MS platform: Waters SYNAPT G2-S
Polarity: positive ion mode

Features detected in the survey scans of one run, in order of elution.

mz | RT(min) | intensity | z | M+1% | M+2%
328.209 | 4.17 | 2.5e4 | 1 | 17 | -
233.074 | 4.17 | 2.4e4 | - | - | -
265.102 | 4.17 | 2.2e4 | - | - | -
139.005 | 4.17 | 9.0e3 | - | - | -
286.198 | 4.17 | 7.7e3 | - | - | -
473.194 | 4.17 | 5.0e3 | - | - | -
457.199 | 4.17 | 4.6e3 | - | - | -
233.115 | 4.17 | 3.3e3 | - | - | -
287.088 | 4.17 | 3.2e3 | - | - | -
287.201 | 4.17 | 3.1e3 | - | - | -
519.213 | 4.23 | 9.7e3 | - | - | -
285.182 | 4.23 | 3.2e3 | - | - | -
227.125 | 4.23 | 2.8e3 | - | - | -
279.118 | 4.23 | 2.7e3 | - | - | -
369.148 | 4.31 | 8.4e5 | 1 | 14 | -
311.146 | 4.31 | 5.0e4 | 1 | 15 | -
271.163 | 4.31 | 3.0e4 | - | - | -
193.060 | 4.31 | 2.2e4 | - | - | -
391.130 | 4.31 | 2.0e4 | - | - | -
135.116 | 4.31 | 1.5e4 | - | - | -
193.118 | 4.31 | 1.4e4 | - | - | -
265.141 | 4.31 | 1.3e4 | - | - | -
294.147 | 4.31 | 1.1e4 | - | - | -
107.085 | 4.31 | 1.0e4 | - | - | -
153.126 | 4.31 | 7.9e3 | - | - | -
130.049 | 4.31 | 7.6e3 | - | - | -
247.131 | 4.31 | 6.6e3 | - | - | -
275.125 | 4.31 | 6.3e3 | - | - | -
283.151 | 4.31 | 5.9e3 | - | - | -
385.142 | 4.31 | 5.3e3 | - | - | -
172.975 | 4.31 | 4.5e3 | - | - | -
403.086 | 4.31 | 4.3e3 | - | - | -
254.136 | 4.31 | 4.1e3 | - | - | -
147.076 | 4.31 | 4.1e3 | - | - | -
505.235 | 4.31 | 4.0e3 | - | - | -
413.136 | 4.31 | 3.9e3 | - | - | -
209.114 | 4.31 | 3.3e3 | - | - | -
203.107 | 4.31 | 3.3e3 | - | - | -
118.064 | 4.31 | 3.1e3 | - | - | -
326.078 | 4.31 | 2.8e3 | - | - | -
429.168 | 4.37 | 7.7e4 | 1 | 18 | -
130.064 | 4.37 | 4.0e4 | - | - | -
371.163 | 4.37 | 2.4e4 | - | - | -
267.118 | 4.37 | 1.1e4 | - | - | -
449.137 | 4.37 | 6.1e3 | - | - | -
253.139 | 4.37 | 4.9e3 | - | - | -
149.131 | 4.37 | 3.6e3 | - | - | -
195.136 | 4.37 | 3.6e3 | - | - | -
451.150 | 4.37 | 3.5e3 | - | - | -
191.105 | 4.37 | 3.0e3 | - | - | -
409.179 | 4.43 | 3.8e3 | - | - | -
328.208 | 4.51 | 1.0e4 | - | - | -
369.148 | 4.57 | 1.9e5 | 1 | 15 | -
391.129 | 4.57 | 8.9e3 | - | - | -
184.056 | 4.57 | 6.8e3 | - | - | -
385.115 | 4.57 | 6.2e3 | - | - | -
293.134 | 4.57 | 5.1e3 | - | - | -
239.137 | 4.57 | 5.1e3 | - | - | -
330.224 | 4.70 | 5.9e4 | - | - | -
285.182 | 4.70 | 2.9e4 | - | - | -
239.177 | 4.70 | 7.0e3 | - | - | -
303.193 | 4.70 | 4.4e3 | - | - | -
249.071 | 4.84 | 1.0e4 | - | - | -
113.963 | 4.84 | 4.8e3 | - | - | -
121.064 | 4.84 | 3.8e3 | - | - | -
370.151 | 4.84 | 3.0e3 | - | - | -
371.164 | 4.90 | 3.4e3 | - | - | -
333.127 | 4.90 | 2.9e3 | - | - | -
267.118 | 5.04 | 1.0e5 | 1 | 11 | 2
286.198 | 5.04 | 1.0e5 | - | - | -
431.184 | 5.04 | 1.7e4 | - | - | -
209.115 | 5.04 | 8.7e3 | - | - | -
283.083 | 5.04 | 6.9e3 | - | - | -
289.099 | 5.04 | 5.7e3 | 1 | 9 | -
298.047 | 5.04 | 5.1e3 | - | - | -
461.100 | 5.04 | 4.1e3 | - | - | -
191.105 | 5.04 | 3.8e3 | - | - | -
137.986 | 5.12 | 5.8e3 | - | - | -
330.224 | 5.17 | 1.2e4 | - | - | -
429.168 | 5.17 | 4.6e3 | - | - | -
190.931 | 5.17 | 4.4e3 | - | - | -
268.908 | 5.17 | 3.7e3 | - | - | -
195.910 | 5.25 | 4.6e3 | - | - | -
297.164 | 5.31 | 6.9e3 | - | - | -
463.153 | 5.37 | 1.8e5 | - | - | -
151.074 | 5.37 | 4.3e4 | - | - | -
247.131 | 5.37 | 1.6e4 | - | - | -
328.209 | 5.37 | 1.4e4 | 1 | 19 | -
229.120 | 5.37 | 4.7e3 | - | - | -
123.080 | 5.37 | 3.8e3 | 1 | 13 | -
431.184 | 5.45 | 2.7e4 | 1 | 20 | -
473.194 | 5.50 | 3.9e3 | - | - | -
267.118 | 5.58 | 2.5e4 | - | - | -
286.199 | 5.58 | 3.2e3 | - | - | -
369.148 | 5.58 | 3.1e3 | - | - | -
371.164 | 5.64 | 2.0e4 | - | - | -
287.199 | 5.64 | 5.1e3 | - | - | -
345.184 | 5.64 | 2.9e3 | - | - | -
223.092 | 5.78 | 1.2e4 | - | - | -
239.057 | 5.78 | 1.1e4 | - | - | -
245.074 | 5.78 | 6.6e3 | - | - | -
137.095 | 5.78 | 3.0e3 | - | - | -
267.119 | 5.84 | 3.0e4 | - | - | -
207.099 | 5.84 | 4.3e3 | - | - | -
611.317 | 5.84 | 3.5e3 | - | - | -
298.198 | 5.84 | 3.5e3 | - | - | -
149.058 | 5.84 | 3.2e3 | - | - | -
165.053 | 5.84 | 3.0e3 | - | - | -
330.224 | 5.92 | 2.7e5 | 1 | 21 | -
431.182 | 5.92 | 2.3e4 | - | - | -
469.199 | 5.92 | 1.6e4 | - | - | -
311.143 | 5.92 | 7.7e3 | - | - | -
269.134 | 5.92 | 7.5e3 | - | - | -
285.182 | 5.92 | 7.4e3 | - | - | -
356.239 | 5.92 | 4.3e3 | - | - | -
425.136 | 5.92 | 3.0e3 | - | - | -
463.152 | 5.98 | 3.1e4 | - | - | -
372.234 | 5.98 | 1.2e4 | - | - | -
151.074 | 5.98 | 1.0e4 | - | - | -
435.157 | 5.98 | 6.1e3 | 1 | 19 | -
247.131 | 5.98 | 5.0e3 | - | - | -
201.126 | 5.98 | 4.8e3 | - | - | -
180.100 | 5.98 | 4.4e3 | - | - | -
249.109 | 6.06 | 1.3e4 | - | - | -
387.158 | 6.06 | 7.8e3 | - | - | -
427.152 | 6.06 | 7.2e3 | 1 | 25 | -
253.140 | 6.06 | 7.1e3 | - | - | -
433.142 | 6.06 | 5.1e3 | - | - | -
217.120 | 6.06 | 3.9e3 | - | - | -
147.079 | 6.06 | 3.2e3 | - | - | -
401.172 | 6.06 | 2.8e3 | - | - | -
310.198 | 6.12 | 2.3e5 | 1 | 20 | -
455.183 | 6.12 | 2.0e4 | 1 | 21 | -
251.125 | 6.12 | 9.6e3 | - | - | -
263.087 | 6.12 | 5.0e3 | - | - | -
287.198 | 6.12 | 3.9e3 | - | - | -
247.092 | 6.12 | 3.9e3 | - | - | -
345.166 | 6.20 | 7.5e3 | - | - | -
385.143 | 6.20 | 6.2e3 | - | - | -
449.173 | 6.20 | 5.3e3 | - | - | -
527.240 | 6.20 | 4.0e3 | - | - | -
297.164 | 6.26 | 1.7e4 | 1 | 14 | -
301.213 | 6.26 | 1.4e4 | - | - | -
318.208 | 6.26 | 6.0e3 | - | - | -
273.106 | 6.26 | 5.2e3 | - | - | -
501.224 | 6.26 | 4.4e3 | - | - | -
283.203 | 6.26 | 3.7e3 | - | - | -
219.136 | 6.26 | 3.6e3 | - | - | -
285.182 | 6.26 | 3.2e3 | - | - | -
307.186 | 6.26 | 2.9e3 | - | - | -
323.143 | 6.26 | 2.7e3 | - | - | -
563.240 | 6.32 | 7.7e4 | - | - | -
457.199 | 6.32 | 2.8e4 | 1 | 21 | -
358.255 | 6.32 | 1.9e4 | 1 | 20 | -
535.245 | 6.32 | 1.6e4 | - | - | -
365.118 | 6.32 | 1.2e4 | - | - | -
239.162 | 6.32 | 9.4e3 | - | - | -
505.235 | 6.32 | 9.0e3 | 1 | 31 | -
271.203 | 6.32 | 7.6e3 | - | - | -
299.198 | 6.32 | 7.2e3 | - | - | -
317.208 | 6.32 | 5.7e3 | - | - | -
447.232 | 6.32 | 5.4e3 | - | - | -
253.193 | 6.32 | 5.4e3 | - | - | -
381.185 | 6.32 | 4.6e3 | - | - | -
255.208 | 6.32 | 4.6e3 | - | - | -
223.167 | 6.32 | 4.5e3 | - | - | -
281.133 | 6.32 | 4.4e3 | - | - | -
490.259 | 6.32 | 4.3e3 | - | - | -
383.200 | 6.32 | 3.9e3 | - | - | -
281.171 | 6.32 | 3.7e3 | - | - | -
269.187 | 6.32 | 3.5e3 | - | - | -
379.170 | 6.32 | 3.3e3 | - | - | -
149.095 | 6.32 | 3.3e3 | - | - | -
165.090 | 6.32 | 3.2e3 | - | - | -
121.100 | 6.32 | 3.2e3 | - | - | -
205.157 | 6.32 | 3.1e3 | - | - | -
412.280 | 6.40 | 6.9e4 | - | - | -
300.214 | 6.40 | 5.2e4 | - | - | -
411.158 | 6.40 | 1.4e4 | 1 | 20 | -
337.249 | 6.40 | 1.1e4 | - | - | -
235.129 | 6.40 | 7.1e3 | - | - | -
503.219 | 6.40 | 4.6e3 | - | - | -
398.249 | 6.40 | 4.5e3 | - | - | -
483.214 | 6.40 | 4.1e3 | - | - | -
354.224 | 6.40 | 3.6e3 | - | - | -
313.160 | 6.40 | 3.6e3 | - | - | -
274.141 | 6.40 | 3.2e3 | - | - | -
275.123 | 6.40 | 3.1e3 | - | - | -
335.143 | 6.40 | 2.8e3 | - | - | -
336.214 | 6.46 | 1.4e4 | - | - | -
453.168 | 6.46 | 9.6e3 | 1 | 24 | -
367.132 | 6.46 | 9.3e3 | - | - | -
533.229 | 6.46 | 7.8e3 | - | - | -
562.315 | 6.46 | 7.7e3 | - | - | -
293.133 | 6.46 | 7.3e3 | - | - | -
325.159 | 6.46 | 6.6e3 | - | - | -
237.145 | 6.46 | 6.1e3 | - | - | -
529.256 | 6.46 | 5.7e3 | - | - | -
353.154 | 6.46 | 4.4e3 | - | - | -
277.139 | 6.46 | 4.2e3 | - | - | -
